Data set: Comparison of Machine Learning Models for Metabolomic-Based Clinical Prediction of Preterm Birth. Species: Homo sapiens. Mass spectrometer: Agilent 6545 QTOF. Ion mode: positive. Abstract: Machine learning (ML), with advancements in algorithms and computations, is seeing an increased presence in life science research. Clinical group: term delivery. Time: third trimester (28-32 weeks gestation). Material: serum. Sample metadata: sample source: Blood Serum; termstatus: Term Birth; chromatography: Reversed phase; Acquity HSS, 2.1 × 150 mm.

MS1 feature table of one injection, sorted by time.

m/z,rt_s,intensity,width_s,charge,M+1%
185.012,236,7.4e2,4,-,-
194.117,237,3.6e3,4,1,13
125.541,237,1.6e3,6,-,-
128.070,237,8.6e2,5,-,-
239.125,237,3.4e3,4,-,-
344.226,237,2.3e3,3,1,15
265.153,237,9.8e2,4,-,-
327.199,237,9.4e2,3,-,-
255.170,237,3.0e3,3,1,14
303.131,237,2.4e3,4,1,16
488.271,237,1.3e3,3,1,30
182.115,237,1.3e3,4,-,-
413.214,237,1.1e3,5,-,-
101.020,237,9.6e2,3,-,-
256.116,237,6.8e2,5,-,-
176.068,238,3.7e3,4,1,11
192.062,238,3.2e3,4,-,-
345.177,238,2.3e3,4,1,18
124.076,238,8.8e2,5,-,-
207.072,238,8.1e2,4,-,-
202.048,238,3.4e3,3,-,-
263.073,238,1.1e3,3,-,-
170.081,238,1.1e3,3,-,-
269.185,238,1.0e3,3,-,-
203.028,239,8.4e2,4,-,-
183.101,239,3.2e3,7,1,11
183.062,239,3.2e3,4,-,-
499.251,239,2.7e3,4,1,28
335.658,239,7.7e2,3,2,54
249.120,239,7.3e2,3,-,-
548.292,239,1.3e3,9,-,-
530.298,239,9.2e2,15,-,-
163.073,239,8.2e2,4,-,-
361.172,239,8.2e2,3,-,-
144.080,240,4.6e3,4,1,10
478.250,240,3.5e3,7,1,26
138.066,240,2.2e3,3,-,-
686.371,240,1.4e3,8,1,36
444.245,240,1.3e3,19,-,-
631.329,240,1.2e3,12,-,-
360.188,240,9.6e2,18,-,-
265.104,240,6.7e2,7,-,-
501.266,240,3.0e3,16,1,26
234.574,240,2.2e3,3,2,23
151.073,240,2.1e3,4,-,-
289.151,240,1.8e3,21,-,-
279.039,240,1.5e3,3,-,-
427.230,240,1.4e3,4,-,-
117.020,240,9.9e2,5,-,-
471.256,240,9.9e2,17,-,-
460.240,240,9.3e2,12,-,-
138.035,240,9.0e2,3,-,-
146.539,240,6.9e2,3,-,-
557.293,240,2.9e3,12,1,26
189.013,240,1.7e3,3,-,-
163.044,240,1.7e3,4,-,-
335.156,240,1.3e3,3,1,31
176.033,240,1.1e3,3,-,-
462.256,240,8.9e2,6,-,-
175.034,241,5.5e3,6,-,-
386.203,241,4.4e3,11,1,20
284.138,241,3.0e3,4,-,-
570.324,241,1.0e3,10,-,-
684.356,241,8.1e2,11,1,37
88.510,241,8.1e2,5,-,-
642.347,241,7.5e2,12,1,48
305.146,241,3.9e3,3,1,15
180.099,241,3.2e3,6,1,11
839.450,241,2.3e3,18,1,46
154.049,241,2.2e3,3,-,-
603.334,241,1.5e3,8,1,28
402.198,241,1.3e3,5,-,-
612.334,241,2.9e3,13,1,27
307.161,241,1.8e3,5,1,22
199.057,241,1.6e3,5,-,-
192.099,241,1.3e3,13,-,-
301.151,241,1.1e3,4,-,-
290.157,241,9.0e2,9,-,-
277.117,241,6.9e2,3,-,-
283.164,241,6.9e2,4,-,-
728.382,242,3.5e3,5,1,37
255.119,242,2.0e3,12,-,-
208.094,242,1.9e3,3,-,-
226.105,242,1.0e3,6,-,-
667.377,242,3.7e3,7,-,-
239.088,242,2.6e3,5,-,-
154.122,242,1.8e3,3,-,-
317.153,242,7.2e2,7,-,-
156.081,243,3.2e3,5,-,-
275.141,243,3.0e3,6,1,14
196.058,243,2.7e3,3,-,-
524.282,243,4.7e3,7,1,29
190.083,243,1.3e3,3,-,-
293.146,243,1.3e3,3,-,-
536.270,243,8.0e2,3,1,38
174.113,243,8.0e2,4,-,-
595.327,244,1.8e3,13,-,-
189.050,244,1.0e3,4,-,-
499.286,244,9.1e2,4,-,-
463.289,244,3.2e3,3,1,21
